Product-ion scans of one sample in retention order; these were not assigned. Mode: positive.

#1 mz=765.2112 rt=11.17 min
mz: [762.5112, 762.0175, 761.7562, 750.5084, 737.5033, 716.4819, 701.8115, 701.4817, 687.1372, 686.7980, 621.4136, 613.4037, 584.8878, 526.3386, 468.3000, 467.8200, 447.2913, 439.2768, 438.2900, 409.2689, 380.2505, 375.2386, 175.1362, 117.0950]
rel_int: [543, 855, 675, 933, 531, 573, 831, 507, 504, 999, 651, 513, 507, 627, 534, 615, 840, 657, 507, 534, 675, 516, 795, 978]

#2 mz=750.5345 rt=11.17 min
mz: [747.2537, 737.4971, 735.8437, 731.5049, 731.1622, 730.8240, 709.4576, 707.4676, 702.4810, 702.1432, 701.8075, 701.4808, 687.4766, 687.1339, 665.4460, 591.8965, 563.3762, 562.3740, 525.3502, 505.3341, 504.3237, 496.3316, 482.3156, 467.3091, 446.2856, 431.2801, 417.2645, 395.2530, 380.2462, 359.2194, 186.1283]
rel_int: [365, 515, 358, 316, 352, 376, 300, 500, 425, 687, 999, 649, 358, 522, 293, 296, 410, 300, 309, 322, 500, 367, 513, 390, 287, 421, 300, 504, 329, 322, 311]

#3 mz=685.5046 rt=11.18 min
mz: [682.8011, 682.7019, 682.4647, 682.2056, 682.1337, 681.9512, 680.4642, 679.4621, 667.4587, 621.4155, 563.3784, 554.3698, 525.8535, 525.3542, 505.3348, 496.8300, 496.3311, 467.8147, 467.3116, 447.2914, 438.7912, 438.2896, 409.2678, 389.2510, 380.2456, 175.1349, 117.0953]
rel_int: [387, 264, 999, 507, 489, 455, 325, 627, 348, 390, 534, 261, 292, 282, 627, 278, 444, 281, 650, 592, 267, 499, 570, 553, 276, 414, 350]

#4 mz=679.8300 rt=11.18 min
mz: [677.9612, 677.7079, 677.4619, 677.2170, 676.9601, 641.4349, 621.4170, 612.4117, 583.3918, 563.3760, 554.8740, 554.3702, 525.8519, 525.3555, 524.3430, 505.3341, 496.8343, 496.3301, 467.8137, 467.3096, 447.2942, 438.7899, 438.2902, 409.7693, 409.2675, 389.2514, 380.7480, 380.2481, 379.2409, 371.2406, 351.2269, 331.2116, 313.1997, 175.1345, 157.1059, 117.0956]
rel_int: [327, 391, 553, 242, 279, 181, 245, 171, 228, 231, 177, 295, 253, 450, 205, 511, 500, 625, 511, 953, 563, 554, 999, 348, 728, 694, 208, 772, 174, 254, 321, 245, 258, 244, 247, 375]

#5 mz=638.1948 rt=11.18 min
mz: [635.3711, 482.3127, 438.2841, 419.2668]
rel_int: [999, 679, 593, 889]

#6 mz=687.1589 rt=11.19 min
mz: [685.4540, 680.4678, 679.4576, 621.4188, 563.3766, 554.3721, 525.3525, 505.3334, 496.8374, 496.3312, 467.8122, 467.3105, 447.2937, 438.7904, 438.2885, 409.2671, 389.2532, 380.2494, 351.2274, 117.0941]
rel_int: [999, 186, 412, 395, 315, 197, 245, 288, 183, 347, 230, 425, 474, 196, 447, 371, 367, 242, 198, 272]

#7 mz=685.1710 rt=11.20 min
mz: [682.7975, 682.4614, 682.2010, 682.1313, 681.9504, 679.4593, 621.4172, 563.3781, 554.3727, 525.3524, 505.3359, 496.8361, 496.3324, 467.8116, 467.3106, 447.2946, 438.7899, 438.2901, 409.7670, 409.2657, 389.2500, 380.2484, 175.1359, 117.0945]
rel_int: [544, 765, 541, 449, 417, 999, 574, 533, 324, 516, 758, 371, 519, 467, 859, 773, 497, 815, 423, 609, 710, 629, 444, 685]

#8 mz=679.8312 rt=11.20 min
mz: [677.9595, 677.7068, 677.4612, 621.4208, 612.4153, 583.3948, 563.3752, 554.8725, 554.3755, 525.8515, 525.3515, 505.3348, 496.8344, 496.3305, 487.3282, 468.3134, 467.8116, 467.3118, 447.2948, 438.7896, 438.2876, 429.2798, 409.7720, 409.2686, 389.2499, 380.7510, 380.2478, 371.2409, 351.2268, 342.2228, 313.2001, 244.1679, 233.1763, 186.1275, 175.1359, 117.0941]
rel_int: [211, 187, 303, 245, 132, 172, 237, 140, 215, 199, 332, 340, 239, 599, 163, 132, 249, 596, 464, 325, 999, 167, 305, 650, 386, 235, 657, 265, 270, 137, 273, 133, 178, 202, 277, 316]

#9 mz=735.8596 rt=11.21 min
mz: [733.5049, 732.8380, 732.1622, 718.9778, 716.8245, 716.4935, 716.1570, 701.8127, 688.1465, 687.8117, 687.4771, 687.1375, 686.7966, 679.4602, 621.4128, 511.3360, 482.3095, 453.8026, 453.2947, 438.7863, 424.2684, 419.2611, 395.2533, 389.2533, 380.2514, 186.1273, 132.1033, 115.0780]
rel_int: [180, 198, 229, 229, 384, 730, 890, 230, 238, 294, 999, 929, 643, 191, 222, 234, 291, 199, 183, 178, 216, 201, 382, 196, 266, 245, 325, 308]

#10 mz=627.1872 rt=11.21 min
mz: [625.3218, 625.2755, 624.9547, 624.4476, 504.3277, 432.2690, 402.2465, 226.9514]
rel_int: [299, 259, 999, 962, 256, 276, 279, 323]

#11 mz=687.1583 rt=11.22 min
mz: [685.4551, 679.4632, 621.4190, 563.3770, 525.3529, 505.3365, 496.3331, 467.8120, 467.3094, 447.2936, 438.7894, 438.2892, 409.7727, 409.2693, 389.2512, 380.2491, 117.0943]
rel_int: [999, 348, 353, 254, 318, 385, 311, 210, 451, 433, 272, 532, 190, 338, 343, 313, 240]

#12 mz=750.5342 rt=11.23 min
mz: [735.5000, 701.8156, 687.4692, 687.1384, 686.7955, 679.4531, 563.3752, 533.3417, 505.3365, 504.3298, 496.3308, 475.3104, 467.3080, 463.2892, 460.3018, 447.2948, 409.2689, 389.2528, 117.0943]
rel_int: [517, 924, 537, 999, 690, 665, 584, 548, 727, 875, 546, 500, 643, 502, 546, 535, 579, 645, 500]

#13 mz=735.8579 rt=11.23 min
mz: [733.8176, 733.4991, 718.9792, 716.8244, 716.4866, 716.1503, 696.7059, 687.8049, 687.4730, 687.1358, 686.8058, 651.4260, 598.9036, 563.3765, 540.3567, 511.3418, 496.3289, 482.3181, 467.3130, 453.2920, 447.2904, 438.2881, 419.2595, 409.2693, 402.2686, 395.7568, 395.2554, 380.2512, 175.1349, 157.1046, 132.1040, 117.0922]
rel_int: [259, 330, 211, 209, 320, 255, 296, 340, 636, 999, 855, 216, 199, 267, 200, 322, 235, 216, 386, 318, 306, 359, 285, 305, 195, 192, 192, 232, 292, 214, 186, 237]

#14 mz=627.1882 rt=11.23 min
mz: [625.4374, 624.9589, 624.4512]
rel_int: [549, 873, 999]

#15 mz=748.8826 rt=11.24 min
mz: [747.0027, 746.5081, 746.1806, 745.8420, 745.5004, 745.1712, 737.4984, 701.8124, 701.4822, 695.4500, 687.4701, 687.1343, 686.8084, 621.4203, 563.3837, 525.3508, 504.8348, 504.3311, 496.3322, 467.3108, 460.2991, 447.2933, 446.2841, 438.7974, 438.2919, 417.2704, 409.2719, 389.2485, 380.2438, 351.2286, 313.2023, 175.1353]
rel_int: [279, 489, 594, 591, 999, 591, 301, 674, 488, 336, 525, 358, 655, 401, 282, 319, 279, 422, 439, 367, 279, 391, 699, 322, 520, 331, 312, 288, 279, 295, 312, 291]

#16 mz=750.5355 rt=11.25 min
mz: [747.0081, 737.4974, 701.8087, 701.4741, 687.4813, 687.1359, 686.8091, 679.4554, 637.4090, 591.3979, 504.3269, 475.8137, 475.3090, 447.2961, 446.2855, 438.2911, 417.2713, 409.2649, 405.2469, 388.2424, 380.2523, 117.0938]
rel_int: [608, 646, 830, 546, 556, 666, 714, 538, 594, 652, 588, 510, 608, 781, 999, 518, 757, 518, 496, 574, 578, 604]

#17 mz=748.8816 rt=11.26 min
mz: [746.7609, 746.1816, 745.8430, 745.5102, 745.1702, 702.1404, 701.8167, 701.4775, 687.1323, 686.8047, 621.4165, 579.3669, 563.3732, 562.3747, 533.3388, 525.8552, 505.3324, 504.3298, 475.3052, 467.8106, 467.3071, 447.2922, 446.2885, 438.2885, 417.2649, 409.2668, 389.2466, 117.0924]
rel_int: [343, 371, 651, 999, 568, 370, 653, 508, 371, 781, 404, 307, 323, 350, 278, 299, 341, 393, 557, 326, 280, 663, 548, 453, 352, 328, 393, 463]

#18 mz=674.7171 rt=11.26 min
mz: [671.6985, 671.4424, 671.1884, 621.4213, 563.3751, 554.3662, 525.3478, 505.3312, 496.8333, 496.3386, 467.8068, 467.3109, 447.2931, 438.7890, 438.2913, 429.2807, 409.7713, 409.2706, 389.2538, 380.2521, 371.2426, 351.2271, 313.2013, 233.1754, 186.1254, 175.1344, 157.1267, 137.1121, 117.0944, 115.0806, 108.0892, 99.0845, 87.0488]
rel_int: [342, 545, 538, 404, 770, 266, 365, 505, 283, 306, 281, 989, 999, 304, 793, 224, 268, 698, 445, 549, 510, 437, 373, 587, 255, 664, 549, 230, 845, 579, 842, 249, 659]

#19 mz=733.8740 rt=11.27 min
mz: [731.4944, 731.1609, 730.8307, 714.4820, 687.8083, 687.4739, 687.1385, 686.8072, 679.4666, 569.3887, 563.3749, 540.8662, 540.3642, 511.3401, 496.3284, 489.3161, 482.3146, 477.3004, 467.3030, 453.7979, 453.2926, 447.2906, 438.2940, 409.2664, 395.2523, 366.2323, 247.8372, 87.0473]
rel_int: [306, 721, 674, 328, 420, 765, 999, 933, 200, 240, 201, 216, 259, 288, 286, 281, 373, 277, 273, 290, 400, 377, 267, 246, 255, 228, 270, 234]

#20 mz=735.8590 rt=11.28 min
mz: [733.4856, 733.2388, 709.4691, 687.4721, 687.1389, 686.8075, 679.4569, 621.4250, 540.3562, 535.3438, 525.3482, 511.8375, 511.3339, 505.3357, 482.8187, 482.3154, 453.2971, 447.2920, 438.2903, 424.2733, 409.2681, 395.2504, 389.2520, 366.7310, 351.2265, 175.1379, 117.0954]
rel_int: [367, 379, 306, 782, 999, 608, 288, 236, 302, 253, 236, 234, 325, 316, 252, 361, 367, 288, 428, 361, 316, 269, 245, 235, 371, 256, 329]

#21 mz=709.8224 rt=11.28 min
mz: [708.2255, 707.9699, 707.7183, 707.4767, 707.1495, 706.8177, 706.4863, 706.1484, 688.4768, 688.1407, 687.8079, 687.4725, 687.1389, 686.8043, 686.7108]
rel_int: [67, 117, 140, 121, 58, 135, 152, 117, 38, 143, 367, 686, 999, 927, 23]

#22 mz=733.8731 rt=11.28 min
mz: [731.5033, 731.1740, 730.8349, 714.2386, 709.4725, 687.4742, 687.1393, 686.8046, 679.4594, 651.4312, 621.4120, 540.3558, 525.3561, 511.3380, 496.8270, 482.8167, 482.3172, 467.3109, 453.2982, 438.2916, 424.2735, 419.2613, 409.2673, 215.1475, 157.1260, 117.0938]
rel_int: [357, 253, 289, 185, 174, 370, 999, 751, 183, 168, 178, 257, 205, 221, 167, 176, 357, 429, 256, 269, 286, 214, 219, 168, 197, 232]

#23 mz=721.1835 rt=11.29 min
mz: [719.2253, 718.9806, 718.7230, 718.4725, 717.5005, 707.7200, 703.4717, 703.2292, 702.9641, 702.8149, 702.4740, 702.1517, 701.8155, 701.4794, 685.6998, 679.4595, 460.3048, 447.2928, 438.2909, 433.2805, 431.2793, 409.2695, 380.2531, 175.1363, 157.1097, 132.1057, 118.0883, 117.0953]
rel_int: [246, 327, 454, 290, 111, 102, 168, 206, 83, 121, 157, 383, 999, 724, 82, 106, 95, 129, 110, 145, 121, 83, 87, 141, 85, 273, 89, 106]

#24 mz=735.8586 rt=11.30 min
mz: [733.4919, 733.2328, 732.9919, 709.4737, 687.4698, 687.1406, 686.8042, 679.4586, 651.4286, 621.4205, 563.3722, 540.3580, 525.3533, 511.8339, 511.3354, 496.3292, 482.3164, 467.3080, 453.2953, 447.2958, 424.2761, 419.2638, 409.2661, 395.2506, 366.2333, 117.0939]
rel_int: [506, 470, 538, 367, 694, 999, 782, 395, 332, 362, 368, 469, 474, 362, 430, 384, 522, 358, 499, 322, 460, 348, 464, 530, 380, 373]

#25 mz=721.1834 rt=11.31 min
mz: [719.2266, 718.9797, 718.7219, 718.4766, 717.4937, 703.4801, 703.2254, 702.9685, 702.4852, 702.1512, 701.8139, 701.4805, 685.6940, 518.3422, 505.3363, 496.3321, 489.8226, 447.2920, 438.2946, 409.2672, 402.2561, 389.2469, 373.2444, 115.0797, 86.1002]
rel_int: [157, 617, 591, 161, 192, 255, 237, 171, 140, 666, 999, 820, 155, 151, 216, 268, 172, 145, 175, 257, 176, 170, 197, 145, 159]

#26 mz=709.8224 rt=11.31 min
mz: [708.2210, 707.9720, 707.7206, 707.4754, 707.1504, 706.8185, 706.4833, 706.1498, 692.2172, 691.9734, 688.4741, 688.1424, 687.8067, 687.4728, 687.1382, 686.8041]
rel_int: [70, 90, 115, 90, 147, 271, 402, 226, 23, 21, 26, 140, 306, 580, 999, 728]

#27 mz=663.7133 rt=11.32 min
mz: [661.4570, 661.4070, 660.7692, 660.6917, 660.4408, 660.1885, 512.3292, 511.8412, 504.3288, 482.3200, 454.2754, 424.2702, 389.2496, 226.9540]
rel_int: [569, 508, 269, 461, 579, 999, 326, 293, 350, 289, 333, 357, 259, 380]

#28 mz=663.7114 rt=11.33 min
mz: [660.9492, 660.7010, 660.4353, 660.1894, 644.4296, 621.4005, 570.3722, 548.8608, 541.3443, 512.3324, 461.2900, 447.2781, 425.2599, 419.2660, 389.2459, 226.9506, 177.1156, 133.0922]
rel_int: [504, 275, 753, 999, 311, 295, 282, 305, 318, 413, 314, 318, 416, 288, 285, 380, 360, 370]

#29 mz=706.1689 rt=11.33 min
mz: [704.4788, 704.2315, 703.9745, 703.7246, 703.6671, 703.4769, 703.2258, 703.1541, 702.9745, 702.8182, 702.4847, 702.1487, 692.4686, 692.2345, 691.9733, 688.4871, 688.1422, 687.8085, 687.4742, 687.4015, 687.1382, 686.8044, 686.6983, 686.2123, 685.9561, 685.7111, 663.6923, 621.4172, 467.3113, 447.2964, 438.7910, 389.2528, 117.0932]
rel_int: [30, 58, 104, 219, 24, 337, 388, 58, 230, 117, 150, 25, 34, 28, 25, 36, 104, 236, 519, 29, 999, 895, 25, 63, 43, 65, 28, 23, 41, 26, 32, 22, 30]

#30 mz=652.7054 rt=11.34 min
mz: [650.4150, 650.3243, 649.9338, 649.6890, 649.4202, 649.1801, 584.3782, 405.2453, 165.1051]
rel_int: [318, 187, 311, 871, 999, 714, 179, 176, 187]

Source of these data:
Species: Mus musculus
MS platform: impact
Study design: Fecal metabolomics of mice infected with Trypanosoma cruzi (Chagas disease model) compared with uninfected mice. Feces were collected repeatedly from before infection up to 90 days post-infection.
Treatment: Trypanosoma cruzi infection (CL+Luc)
Infection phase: post
Latitude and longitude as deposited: 32.84 N, 117.26 W
Method: LC-MS C18 positive ESI, maXis Impact
Time: day 7 post-infection
Extract: 50% methanol
Material: feces
Health: Chagas disease (infected)
